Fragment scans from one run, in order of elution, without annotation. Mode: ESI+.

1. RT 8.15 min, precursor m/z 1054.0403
249.1241 [9];
319.2119 [26];
357.2052 [17];
470.2260 [17];
642.3224 [17];
714.2896 [17];
746.1388 [17];
746.4498 [17];
808.4290 [17];
831.6942 [17];
884.2684 [17];
1048.9027 [17];
1050.8517 [17];
1051.7312 [26];
1051.9818 [17];
1052.0912 [17];
1052.2599 [17];
1054.0294 [100]

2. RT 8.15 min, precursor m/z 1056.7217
262.8228 [25];
289.7345 [25];
319.2169 [25];
323.1737 [25];
357.1574 [25];
382.0871 [25];
384.1915 [25];
407.1542 [25];
1027.8718 [50];
1042.5402 [50];
1048.2201 [50];
1052.9347 [50];
1053.1536 [75];
1053.3087 [50];
1053.8014 [50];
1054.0751 [50];
1054.1892 [75];
1054.4174 [100]

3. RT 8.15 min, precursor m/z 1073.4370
184.0778 [33];
189.9568 [33];
257.1938 [33];
334.7404 [33];
356.8865 [33];
366.1453 [67];
373.7734 [33];
470.2290 [33];
528.2206 [100];
549.7108 [33];
566.2123 [33];
572.7656 [33];
613.1832 [33];
852.3163 [100];
911.3740 [100];
1054.2896 [67];
1056.8054 [67];
1056.9745 [67]

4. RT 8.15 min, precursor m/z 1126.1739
182.9261 [50];
218.9165 [50];
233.9547 [50];
251.0844 [50];
281.0477 [50];
359.9303 [50];
408.1956 [50];
553.6686 [50];
584.2719 [50];
603.8576 [50];
664.2042 [50];
670.8525 [50];
676.8318 [50];
905.1268 [50];
911.3995 [50];
942.1557 [50];
1073.4456 [100];
1121.7722 [100]

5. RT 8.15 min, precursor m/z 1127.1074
218.1582 [100];
244.0988 [100];
294.9681 [50];
321.3976 [50];
333.1892 [50];
338.3783 [50];
339.7861 [50];
349.8015 [50];
368.8340 [50];
373.3171 [50];
486.2995 [100];
738.4732 [100];
1012.8510 [100];
1100.6254 [100];
1104.6107 [100];
1120.4452 [100];
1124.8291 [100];
1125.1544 [100]

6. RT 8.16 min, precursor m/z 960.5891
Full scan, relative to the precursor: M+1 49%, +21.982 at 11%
86.0977 [1];
184.0874 [1];
399.4212 [1];
428.0574 [2];
669.7064 [1];
672.7357 [1];
682.3162 [1];
688.3536 [1];
694.4954 [1];
709.3589 [1];
720.9306 [1];
724.6220 [1];
727.4280 [1];
764.8501 [1];
806.3884 [1];
844.9308 [1];
948.5249 [1];
960.5914 [100]

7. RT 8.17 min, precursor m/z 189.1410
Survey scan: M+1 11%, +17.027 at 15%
60.0578 [7];
69.0716 [4];
70.0668 [42];
74.0728 [7];
84.0819 [100];
85.0655 [7];
86.1004 [4];
106.9072 [10];
130.0903 [5];
144.1175 [30]

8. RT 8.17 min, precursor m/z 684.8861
70.0657 [16];
148.0617 [11];
635.1516 [17];
635.3500 [42];
635.5555 [19];
638.5564 [11];
638.7624 [21];
638.9577 [12];
655.5726 [53];
655.7741 [100];
655.9721 [82];
656.1737 [25];
656.3825 [13];
657.7658 [12];
657.9641 [17];
661.1764 [18];
661.3751 [36];
661.5703 [28]

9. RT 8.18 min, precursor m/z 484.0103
84.0845 [25];
97.0342 [13];
112.0521 [100];
128.1118 [13];
145.0571 [6];
147.0953 [6];
149.9435 [6];
165.9258 [6];
177.0382 [6];
184.0760 [13];
206.0630 [13];
256.0998 [13];
284.2682 [13];
351.2567 [71];
355.0889 [13];
363.9812 [13];
369.2661 [25];
377.3878 [13]

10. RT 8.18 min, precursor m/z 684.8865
70.0657 [11];
129.1064 [14];
148.0634 [11];
402.2267 [8];
484.2998 [16];
635.1481 [10];
635.3535 [24];
635.5555 [19];
638.7552 [42];
638.9542 [26];
655.5690 [40];
655.7741 [100];
655.9721 [62];
656.1880 [23];
656.3825 [9];
657.7695 [8];
661.3715 [18];
661.5739 [21]

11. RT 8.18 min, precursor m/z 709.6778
60.0458 [21];
102.0564 [17];
106.0531 [96];
635.1516 [24];
635.3535 [23];
635.5590 [14];
638.9577 [16];
655.5726 [64];
655.7741 [100];
655.9757 [51];
656.1772 [24];
657.9713 [17];
661.1764 [26];
661.3751 [43];
661.5739 [29];
707.2461 [26];
707.3918 [43];
707.5339 [26]

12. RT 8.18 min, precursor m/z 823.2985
70.0680 [2];
86.0991 [2];
102.0564 [2];
106.0516 [2];
129.1064 [2];
217.0844 [2];
655.5762 [2];
655.7741 [4];
655.9793 [2];
656.1701 [2];
707.2535 [2];
707.3994 [2];
805.9498 [2];
810.6166 [5];
810.7847 [2];
820.7795 [2];
820.9044 [2];
823.2938 [100]

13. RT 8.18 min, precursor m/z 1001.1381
276.1593 [4];
823.2979 [12];
823.4632 [52];
823.6326 [85];
823.8060 [42];
823.9714 [4];
1001.1315 [100]

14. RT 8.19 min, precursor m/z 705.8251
60.0458 [26];
69.0705 [26];
70.0657 [26];
84.0458 [26];
86.1004 [100];
104.0566 [26];
106.0502 [26];
129.1079 [39];
187.0818 [26];
226.1302 [26];
311.1830 [26];
357.2001 [26];
569.2934 [26];
589.9761 [26];
592.3509 [26];
592.6691 [26];
644.2975 [26];
702.0643 [26]

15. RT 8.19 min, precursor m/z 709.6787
60.0458 [25];
102.0592 [17];
106.0516 [100];
129.1064 [16];
217.0885 [14];
635.3606 [20];
655.5798 [52];
655.7705 [87];
655.9757 [69];
656.1772 [20];
657.9713 [20];
658.1768 [14];
661.1727 [23];
661.3751 [43];
661.5775 [29];
707.2535 [23];
707.3881 [34];
707.5377 [32]

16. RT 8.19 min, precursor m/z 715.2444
106.0516 [88];
129.1048 [19];
217.0906 [31];
235.1041 [19];
619.3307 [19];
638.9613 [19];
655.5726 [25];
655.7741 [100];
655.9865 [31];
656.1628 [25];
657.9677 [19];
661.1763 [19];
661.3751 [76];
661.5812 [25];
661.7728 [19];
707.1041 [19];
707.2461 [25];
707.3844 [25]

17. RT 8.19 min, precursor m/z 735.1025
60.0458 [39];
102.0578 [20];
106.0545 [100];
217.0885 [29];
486.2502 [20];
619.3203 [29];
635.5555 [20];
637.1437 [29];
652.3776 [20];
655.5726 [20];
655.7885 [39];
655.9685 [39];
656.1917 [20];
709.9658 [39];
715.2443 [49];
715.3871 [29];
715.5338 [49];
715.6804 [29]

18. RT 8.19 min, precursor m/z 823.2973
383.1017 [5];
661.5812 [5];
661.7728 [5];
707.2535 [5];
707.4105 [5];
707.5377 [5];
707.6760 [5];
709.9621 [7];
710.1006 [7];
710.2579 [7];
715.3834 [5];
715.5262 [5];
790.9431 [7];
810.4485 [7];
810.6166 [7];
810.7766 [12];
810.9527 [10];
823.3019 [100]

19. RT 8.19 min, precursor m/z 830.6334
823.3019 [11];
823.4551 [64];
823.6326 [100];
823.8020 [31];
823.9634 [8];
830.6371 [6]

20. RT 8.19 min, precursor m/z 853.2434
56.0504 [7];
72.0821 [7];
86.1004 [100];
120.0846 [13];
129.1048 [7];
146.0693 [7];
166.0941 [10];
167.0918 [7];
174.0608 [7];
223.1161 [10];
287.1426 [10];
823.6245 [32];
823.8101 [16];
823.9594 [20];
824.3022 [13];
830.6249 [10];
830.7951 [37];
831.0179 [13]

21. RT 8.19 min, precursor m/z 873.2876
145.0046 [10];
204.0987 [10];
243.1535 [10];
322.3054 [10];
826.6967 [10];
827.8002 [10];
827.9660 [21];
828.1197 [21];
828.2936 [16];
830.4548 [10];
831.6338 [10];
831.7757 [10];
831.9459 [10];
832.1161 [10];
834.2703 [10];
838.1798 [10];
868.9442 [16];
873.2829 [100]

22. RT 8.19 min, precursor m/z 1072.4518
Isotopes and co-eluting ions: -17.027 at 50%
406.4996 [40];
467.8430 [40];
574.5331 [40];
623.5558 [40];
828.1318 [40];
831.8000 [40];
852.3332 [40];
870.3367 [80];
873.1500 [40];
873.2829 [60];
873.4988 [80];
873.6941 [60];
942.2166 [40];
974.9625 [40];
1037.3516 [40];
1054.4498 [100];
1055.2897 [40];
1072.4656 [60]

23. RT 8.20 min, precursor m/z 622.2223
56.0515 [18];
60.0448 [27];
70.0668 [45];
84.0832 [63];
86.0978 [36];
87.1035 [18];
101.0763 [18];
102.0564 [27];
104.0595 [18];
106.0545 [81];
107.0569 [18];
129.1064 [100];
187.0856 [18];
198.1337 [18];
213.1002 [18];
217.0968 [27];
218.0919 [18];
226.1302 [18]

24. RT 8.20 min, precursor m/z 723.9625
60.0458 [15];
70.0668 [15];
84.0832 [10];
101.0749 [10];
102.0592 [15];
106.0531 [100];
129.1048 [15];
217.0864 [15];
258.1257 [10];
635.5590 [20];
655.5834 [15];
655.7705 [20];
655.9829 [20];
656.1917 [15];
656.3753 [20];
658.1732 [15];
661.9716 [15];
707.3956 [15]

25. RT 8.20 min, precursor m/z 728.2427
84.0446 [75];
86.0925 [50];
106.0516 [50];
184.0741 [25];
185.0861 [25];
197.7936 [25];
200.8631 [25];
215.1382 [25];
252.1478 [25];
270.9734 [50];
482.0447 [50];
655.7777 [100];
655.9685 [75];
656.1844 [75];
661.5739 [50];
707.6834 [50];
710.1044 [75];
728.2360 [75]

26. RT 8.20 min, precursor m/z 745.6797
85.0318 [67];
86.0978 [67];
88.0425 [67];
106.0531 [100];
230.8098 [33];
244.2922 [33];
282.3451 [33];
307.1798 [33];
361.8019 [33];
386.0147 [33];
405.0728 [33];
436.8632 [67];
605.0430 [67];
655.9793 [67];
656.1664 [67];
661.7004 [67];
674.0891 [67];
728.4180 [67]

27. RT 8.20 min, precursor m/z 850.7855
70.0657 [24];
72.0833 [24];
86.0965 [100];
136.0838 [24];
146.0642 [24];
159.0878 [24];
174.0645 [24];
223.1161 [49];
260.0145 [24];
287.1616 [24];
655.7885 [24];
661.3715 [24];
695.0848 [24];
745.4330 [24];
783.8250 [24];
834.4489 [61];
834.6194 [49];
834.7939 [37]

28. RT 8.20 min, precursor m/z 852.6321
70.0680 [67];
86.0965 [100];
166.0905 [67];
174.0645 [33];
223.1119 [67];
245.1364 [67];
254.0505 [33];
254.1603 [33];
271.1331 [33];
287.1664 [67];
324.1600 [67];
327.2772 [33];
823.4672 [67];
823.6285 [67];
823.8221 [67];
830.7830 [67];
834.4570 [67];
834.7858 [67]

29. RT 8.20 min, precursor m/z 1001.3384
217.1403 [6];
221.1409 [2];
245.1430 [5];
294.9561 [2];
495.1725 [2];
823.6326 [2];
884.1561 [2];
892.5419 [2];
900.1028 [2];
900.3389 [2];
949.8027 [2];
975.1688 [2];
979.2061 [2];
979.5096 [2];
993.5465 [2];
993.7458 [2];
995.4833 [2];
1001.3361 [100]

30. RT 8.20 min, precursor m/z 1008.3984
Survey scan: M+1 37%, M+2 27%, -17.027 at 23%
86.0978 [22];
163.0670 [13];
245.1474 [9];
287.1473 [18];
325.1247 [100];
487.1803 [97];
649.2369 [44];
667.2613 [18];
811.3049 [28];
979.3688 [18];
982.1768 [13];
982.4587 [13];
988.5604 [22];
988.7460 [13];
1001.1404 [13];
1001.3361 [18];
1001.5450 [36];
1005.3425 [22]

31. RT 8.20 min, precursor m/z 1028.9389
325.1197 [5];
806.8358 [5];
982.2650 [5];
982.3795 [5];
988.5559 [5];
990.6648 [5];
993.1611 [5];
993.3560 [7];
993.5509 [72];
993.7547 [100];
993.9452 [53];
994.1446 [22];
994.5435 [5];
1002.3414 [5];
1002.5238 [5];
1005.5519 [10];
1005.9397 [12];
1009.3257 [7]

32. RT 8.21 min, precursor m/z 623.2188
63.0891 [33];
70.0656 [33];
84.0484 [67];
86.0990 [67];
88.0411 [33];
106.0515 [100];
129.1063 [33];
183.9158 [33];
184.0835 [67];
199.0703 [33];
214.0592 [33];
237.1469 [33];
356.3663 [33];
364.2115 [33];
366.8662 [33];
369.1389 [33];
424.3002 [33];
585.2811 [67]

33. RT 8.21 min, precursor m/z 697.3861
70.0703 [50];
84.0458 [50];
86.0977 [50];
102.0620 [50];
130.0533 [50];
144.0212 [50];
148.0598 [50];
175.1210 [50];
211.1597 [50];
226.1258 [50];
240.0993 [50];
298.8328 [100];
317.2012 [50];
623.3379 [100];
635.3531 [100];
636.1362 [100];
656.3784 [100];
661.3385 [100]

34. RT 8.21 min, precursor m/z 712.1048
44.0515 [40];
60.0447 [40];
84.0458 [40];
86.0990 [40];
102.0606 [40];
106.0515 [100];
129.1095 [40];
183.1542 [40];
217.0966 [20];
230.1056 [20];
363.1716 [40];
618.7289 [40];
655.7701 [60];
655.9680 [60];
659.1646 [60];
664.3670 [40];
697.5281 [40];
709.8268 [40]

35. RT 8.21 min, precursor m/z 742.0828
49.9827 [12];
60.9246 [12];
70.0656 [12];
74.0643 [12];
86.1016 [12];
120.0953 [12];
184.0759 [24];
185.1050 [12];
217.0697 [12];
225.0071 [12];
545.9738 [24];
565.8411 [35];
644.1044 [24];
658.9662 [35];
709.5310 [24];
712.0639 [24];
717.3915 [35];
742.0789 [100]

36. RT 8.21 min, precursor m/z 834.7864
70.0668 [12];
86.0977 [8];
129.1047 [8];
240.1037 [4];
296.1326 [4];
338.4041 [4];
360.8747 [4];
390.1118 [4];
479.4959 [4];
532.8041 [4];
565.3297 [4];
715.5145 [8];
742.1631 [8];
742.4196 [8];
742.6724 [8];
746.1771 [8];
832.2372 [8];
834.7853 [100]

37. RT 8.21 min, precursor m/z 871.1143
184.0797 [9];
204.0925 [13];
205.0976 [9];
330.0694 [4];
344.7521 [4];
780.4600 [9];
828.2971 [13];
831.6454 [13];
834.4645 [9];
834.6147 [100];
834.7853 [79];
834.9639 [17];
835.1182 [17];
835.2726 [22];
835.4513 [13];
838.2850 [9];
838.4600 [9];
853.3710 [9]

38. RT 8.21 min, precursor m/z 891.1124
51.9238 [33];
179.9559 [33];
184.0816 [33];
217.0821 [33];
813.8403 [67];
821.4233 [67];
827.9412 [67];
828.1231 [67];
828.3011 [67];
828.4507 [100];
828.6085 [67];
828.7825 [67];
834.7853 [67];
834.9598 [67];
835.1142 [67];
838.4600 [67];
838.6146 [67];
878.8729 [67]

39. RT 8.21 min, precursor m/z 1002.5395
86.0977 [24];
135.9805 [8];
184.0835 [8];
217.1360 [16];
256.1041 [8];
432.8187 [8];
437.0509 [8];
537.1468 [8];
698.9504 [8];
709.3251 [8];
835.4391 [16];
838.2687 [16];
890.9045 [24];
891.1185 [40];
891.6891 [16];
901.4561 [16];
958.9672 [16];
1002.5364 [100]

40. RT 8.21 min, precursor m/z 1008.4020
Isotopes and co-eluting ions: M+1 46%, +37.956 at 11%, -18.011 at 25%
86.0964 [13];
162.8481 [6];
261.8054 [6];
288.1554 [6];
289.1104 [6];
289.2729 [6];
301.1087 [6];
325.1220 [100];
487.1831 [79];
649.2436 [52];
811.3044 [32];
1002.3317 [37];
1002.5453 [71];
1002.7545 [19];
1002.9548 [13];
1003.1461 [13];
1005.3329 [13];
1008.3876 [19]

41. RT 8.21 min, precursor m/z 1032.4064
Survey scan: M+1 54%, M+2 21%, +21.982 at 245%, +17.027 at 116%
163.0669 [16];
168.0723 [16];
204.0925 [54];
222.1031 [59];
325.1270 [49];
366.1533 [39];
367.1732 [16];
384.1667 [100];
487.1955 [23];
528.2205 [39];
546.2300 [39];
852.3203 [31];
870.3485 [59];
993.3509 [39];
993.5414 [31];
993.7451 [23];
1014.3810 [47];
1032.3958 [82]

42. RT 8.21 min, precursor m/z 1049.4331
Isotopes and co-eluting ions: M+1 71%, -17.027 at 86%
163.0633 [14];
168.0668 [14];
204.0965 [36];
222.1052 [96];
325.1270 [36];
366.1506 [14];
384.1639 [65];
487.1831 [29];
528.2270 [22];
546.2267 [29];
649.2543 [29];
708.2925 [29];
852.3408 [52];
870.3485 [54];
993.5502 [22];
993.7540 [22];
1014.3989 [50];
1032.4093 [100]

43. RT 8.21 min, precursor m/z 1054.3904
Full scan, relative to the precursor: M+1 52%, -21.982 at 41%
167.0753 [1];
204.0865 [1];
222.0906 [1];
257.1487 [1];
281.0641 [1];
316.3833 [1];
325.1093 [1];
362.9601 [1];
384.1694 [1];
462.3478 [1];
490.3616 [1];
546.2169 [1];
870.3195 [1];
1008.3831 [1];
1014.3855 [2];
1032.4138 [3];
1051.1066 [1];
1054.3851 [100]

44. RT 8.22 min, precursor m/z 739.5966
70.0680 [100];
86.1016 [67];
100.9985 [33];
109.9082 [33];
157.0980 [33];
160.0890 [33];
169.0941 [33];
185.0993 [33];
186.0642 [33];
187.9785 [33];
189.0919 [33];
190.0982 [33];
217.0925 [67];
268.1766 [33];
330.1868 [67];
610.3710 [100];
610.6279 [67];
615.6216 [67]

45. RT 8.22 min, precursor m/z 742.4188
86.0990 [25];
134.1463 [25];
167.0717 [25];
169.1380 [50];
171.9976 [25];
240.1255 [25];
242.8488 [25];
274.0728 [25];
323.8840 [25];
330.1690 [25];
343.8654 [25];
413.1367 [25];
438.6890 [25];
452.2650 [25];
466.1086 [25];
527.9460 [25];
684.8956 [50];
742.4272 [100]

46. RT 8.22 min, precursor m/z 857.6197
172.0824 [5];
741.9066 [5];
742.1669 [5];
742.4234 [8];
821.6771 [5];
825.7468 [5];
827.9492 [8];
828.1191 [37];
828.2930 [100];
828.4629 [57];
828.6247 [14];
828.7986 [5];
841.1113 [8];
841.4659 [5];
841.6208 [5]

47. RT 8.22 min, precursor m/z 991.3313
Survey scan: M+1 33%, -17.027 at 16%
70.0644 [7];
129.1047 [7];
150.0467 [7];
166.1792 [7];
175.1005 [7];
184.0778 [7];
325.1270 [14];
357.1520 [14];
487.1893 [14];
827.9452 [21];
828.1151 [59];
828.2889 [96];
828.4548 [100];
828.6247 [27];
828.7865 [14];
841.1072 [14];
841.6371 [14];
988.1399 [14]

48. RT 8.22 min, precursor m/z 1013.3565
487.1893 [3];
827.9371 [3];
828.1393 [3];
828.2849 [3];
991.1552 [5];
991.4604 [3];
993.1870 [3];
993.3553 [5];
993.5414 [67];
993.7496 [55];
993.9445 [42];
994.1616 [9];
994.3655 [3];
1002.5275 [3];
1006.5408 [3];
1009.7491 [3];
1013.3563 [100]

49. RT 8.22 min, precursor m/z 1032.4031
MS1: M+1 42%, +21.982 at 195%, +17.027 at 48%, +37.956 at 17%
163.0669 [19];
204.0905 [52];
222.1073 [100];
325.1220 [35];
366.1479 [32];
384.1612 [60];
487.1924 [15];
528.2108 [15];
546.2300 [43];
690.2795 [34];
708.2812 [23];
852.3367 [47];
870.3402 [59];
993.5458 [48];
993.7496 [55];
993.9357 [19];
1014.3945 [72];
1032.4093 [96]

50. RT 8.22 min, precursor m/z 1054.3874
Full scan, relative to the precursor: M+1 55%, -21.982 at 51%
175.1247 [1];
184.0759 [1];
325.1270 [1];
384.1612 [1];
852.3408 [1];
920.3478 [1];
938.9704 [1];
993.1737 [1];
997.9362 [1];
1011.7195 [1];
1014.3989 [1];
1032.4364 [1];
1032.5493 [1];
1051.1202 [1];
1054.3851 [100]

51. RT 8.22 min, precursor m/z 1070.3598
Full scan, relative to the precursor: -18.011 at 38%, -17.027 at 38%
245.9048 [5];
255.0033 [5];
316.7108 [5];
330.0796 [5];
342.9669 [5];
352.8676 [5];
365.0220 [5];
414.0599 [5];
420.9257 [5];
433.2779 [5];
437.8799 [5];
452.4713 [5];
466.9343 [5];
467.2228 [5];
478.8991 [5];
581.5099 [11];
909.3088 [11];
1054.3898 [100]

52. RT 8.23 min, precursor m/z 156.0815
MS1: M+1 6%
56.0505 [12];
66.0352 [5];
68.0512 [8];
81.0480 [13];
82.0544 [23];
83.0632 [82];
93.0476 [50];
95.0633 [9];
110.0749 [100]

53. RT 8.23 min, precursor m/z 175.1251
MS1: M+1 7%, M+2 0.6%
60.0579 [8];
70.0669 [100]

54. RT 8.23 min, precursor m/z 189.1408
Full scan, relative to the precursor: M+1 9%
60.0568 [14];
67.0555 [7];
70.0669 [100];
84.0833 [43];
116.0715 [4];
144.1193 [15]

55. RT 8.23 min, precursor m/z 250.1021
57.8887 [25];
59.0331 [25];
67.0532 [25];
84.0871 [50];
97.0329 [75];
112.0254 [25];
118.0879 [25];
135.0645 [25];
136.0642 [100];
140.0254 [25];
149.8851 [25];
155.1245 [25];
161.1543 [25];
167.0865 [25];
172.0126 [25];
186.0358 [25];
194.1306 [25];
207.1358 [25]

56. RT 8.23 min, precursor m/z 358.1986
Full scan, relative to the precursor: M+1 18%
86.0991 [5];
175.1231 [9];
184.0819 [100]

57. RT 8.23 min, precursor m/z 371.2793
49.0561 [7];
55.0554 [7];
57.0725 [15];
62.9497 [7];
70.0645 [15];
71.0822 [7];
73.0471 [7];
83.0516 [7];
84.0833 [15];
86.1004 [7];
101.0594 [22];
111.0502 [15];
129.0633 [29];
139.0459 [15];
175.1250 [15];
184.0800 [100];
197.1736 [42];
371.2811 [50]

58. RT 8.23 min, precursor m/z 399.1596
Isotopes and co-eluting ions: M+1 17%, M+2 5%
56.0515 [7];
97.0315 [31];
102.0579 [32];
136.0659 [62];
250.1013 [100];
298.1073 [9]

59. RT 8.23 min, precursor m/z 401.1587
56.0526 [8];
63.0100 [4];
74.0632 [8];
84.0498 [4];
97.0343 [17];
98.0336 [4];
102.0565 [26];
110.1089 [4];
123.0629 [4];
135.0530 [4];
136.0659 [47];
146.0406 [4];
147.1091 [4];
235.1194 [4];
250.1013 [100];
298.1097 [8];
300.0906 [8];
342.1871 [8]

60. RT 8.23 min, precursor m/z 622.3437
60.0426 [25];
61.0124 [50];
70.0634 [75];
80.9721 [25];
84.0833 [50];
102.0565 [75];
106.0517 [100];
129.1096 [75];
136.0659 [25];
139.0890 [50];
141.1084 [25];
167.0919 [25];
182.8579 [25];
183.1563 [25];
187.1050 [25];
195.0775 [25];
240.1454 [50];
517.8560 [50]

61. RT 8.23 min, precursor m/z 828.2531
70.0657 [15];
84.0820 [20];
86.0991 [20];
106.0546 [20];
129.1033 [33];
226.1303 [15];
244.1365 [15];
745.4144 [15];
745.6753 [15];
773.6797 [15];
774.1802 [20];
810.6132 [74];
810.7853 [41];
825.2836 [100];
825.4694 [25];
825.7440 [25];
825.8934 [20];
826.4670 [20]

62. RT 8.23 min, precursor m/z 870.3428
204.0948 [4];
222.1097 [7];
528.2213 [4];
827.9504 [21];
828.1163 [95];
828.2942 [100];
828.4520 [68];
828.6299 [31];
828.7917 [20]

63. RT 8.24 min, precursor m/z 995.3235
98.0600 [6];
105.8521 [6];
177.0832 [6];
184.0800 [6];
298.7458 [12];
307.6654 [12];
366.1646 [6];
370.2122 [6];
387.1424 [6];
413.2687 [6];
419.1319 [6];
470.2509 [6];
828.1405 [31];
828.2902 [24];
828.4641 [12];
828.7958 [18];
852.3051 [12];
995.3199 [100]

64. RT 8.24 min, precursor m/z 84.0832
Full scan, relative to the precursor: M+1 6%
40.0403 [4];
41.0425 [10];
42.0334 [14];
43.0426 [5];
47.9735 [4];
51.0616 [4];
52.0262 [4];
53.9793 [4];
55.0564 [14];
56.0526 [100];
58.0524 [4];
58.9100 [4];
65.0408 [10];
67.0543 [10];
68.0546 [10];
69.0682 [4];
69.9622 [4];
84.0833 [24]

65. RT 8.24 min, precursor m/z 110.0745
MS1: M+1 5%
43.0426 [5];
45.0543 [5];
49.0650 [5];
52.0546 [5];
55.0355 [6];
56.0505 [100];
57.0417 [5];
59.9534 [5];
60.0895 [5];
62.9074 [5];
65.0419 [6];
66.0363 [17];
81.0454 [22];
82.0557 [22];
83.0619 [69];
84.0859 [11];
93.0489 [28];
110.0735 [11]

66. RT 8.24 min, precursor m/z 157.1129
56.0505 [9];
83.0606 [22];
84.0833 [100];
93.0462 [4];
94.0493 [13];
96.0649 [6];
110.0749 [8];
111.0769 [32]

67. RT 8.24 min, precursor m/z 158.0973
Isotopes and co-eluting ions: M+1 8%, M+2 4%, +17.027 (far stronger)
41.0389 [20];
44.0506 [40];
54.9876 [20];
56.9664 [20];
58.0674 [20];
69.0437 [20];
70.0657 [80];
71.0550 [20];
72.0822 [80];
76.0796 [20];
82.0595 [20];
83.0619 [40];
84.0820 [100];
93.0462 [40];
98.9779 [60];
110.0720 [40];
111.0799 [60];
112.0894 [60]

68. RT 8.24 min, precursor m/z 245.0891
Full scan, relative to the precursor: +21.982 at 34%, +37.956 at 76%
42.9403 [33];
56.9685 [33];
65.9632 [33];
72.0703 [33];
80.0515 [67];
82.0022 [33];
82.9889 [33];
84.0807 [67];
89.1007 [33];
97.9960 [33];
102.9671 [67];
109.0100 [67];
110.0278 [67];
111.0280 [67];
114.0410 [67];
124.0079 [33];
142.0365 [100];
185.0709 [100]

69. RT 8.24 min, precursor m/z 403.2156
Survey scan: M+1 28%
104.0538 [14];
138.0418 [14];
156.1520 [14];
166.0019 [14];
187.1261 [14];
213.2420 [14];
214.9570 [14];
225.1613 [14];
227.0908 [14];
236.1355 [14];
250.0925 [14];
258.1981 [100];
288.1462 [28];
305.0334 [43];
332.1438 [43];
359.2352 [28];
385.2147 [28];
403.2197 [43]

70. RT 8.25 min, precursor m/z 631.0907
70.0657 [100];
72.0822 [22];
84.0820 [34];
86.0965 [34];
104.0509 [22];
106.0531 [22];
129.1096 [22];
147.1210 [34];
157.1053 [11];
169.1346 [22];
184.0742 [11];
185.0958 [22];
186.0798 [11];
195.1266 [22];
197.1341 [22];
258.1891 [22];
332.1310 [22];
591.3188 [22]

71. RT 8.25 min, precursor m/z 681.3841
70.0669 [67];
84.0859 [33];
99.9253 [33];
104.0567 [33];
109.8937 [33];
129.1017 [100];
183.1563 [33];
200.1090 [33];
222.9651 [33];
229.9930 [33];
243.1515 [33];
415.2195 [33];
446.4415 [33];
454.2134 [33];
470.3241 [33];
619.5201 [67];
656.1741 [67];
656.3938 [100]

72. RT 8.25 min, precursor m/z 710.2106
60.0459 [25];
84.0820 [28];
101.0736 [21];
102.0579 [24];
106.0531 [94];
129.1048 [43];
217.0907 [25];
635.5453 [18];
655.5767 [12];
655.7746 [60];
655.9726 [71];
656.1741 [100];
656.3866 [22];
661.3684 [17];
661.5672 [17];
661.7769 [18];
707.5270 [36];
707.6727 [17]

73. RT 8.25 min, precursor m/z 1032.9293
106.0546 [75];
213.0942 [50];
217.0845 [50];
384.1672 [75];
635.3398 [75];
655.9690 [75];
656.1741 [100];
658.1700 [75];
748.3756 [75];
810.6132 [75];
810.7853 [100];
810.9453 [75];
811.1214 [100];
830.9375 [75];
831.9182 [75];
950.5138 [75];
993.7510 [100];
998.1463 [75]

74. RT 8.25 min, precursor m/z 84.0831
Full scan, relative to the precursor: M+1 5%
40.0608 [5];
41.0407 [13];
42.0361 [32];
42.9836 [5];
44.9478 [5];
47.9132 [5];
54.0351 [13];
55.0575 [26];
56.0515 [100];
56.9240 [5];
58.0792 [5];
58.9208 [5];
65.0385 [6];
67.0566 [6];
68.0489 [6];
69.0542 [13];
82.0684 [6];
84.0820 [32]

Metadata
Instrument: ABI Sciex 6600 TripleTOF
Study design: Untargeted metabolomics of MCF-7 breast cancer cells comparing control cells with YEATS4 knockdown cells. The study tests how this histone crotonylation reader affects fatty acid metabolism. Pooled QC samples were also run.
Run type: pooled QC
Run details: sample source: MCF-7 cell; treatment: quality control; chromatography: Reversed phase; ACQUITY UPLC BEH Amide (100 x 2.1mm,1.7um); material: Breast cancer cells
Project: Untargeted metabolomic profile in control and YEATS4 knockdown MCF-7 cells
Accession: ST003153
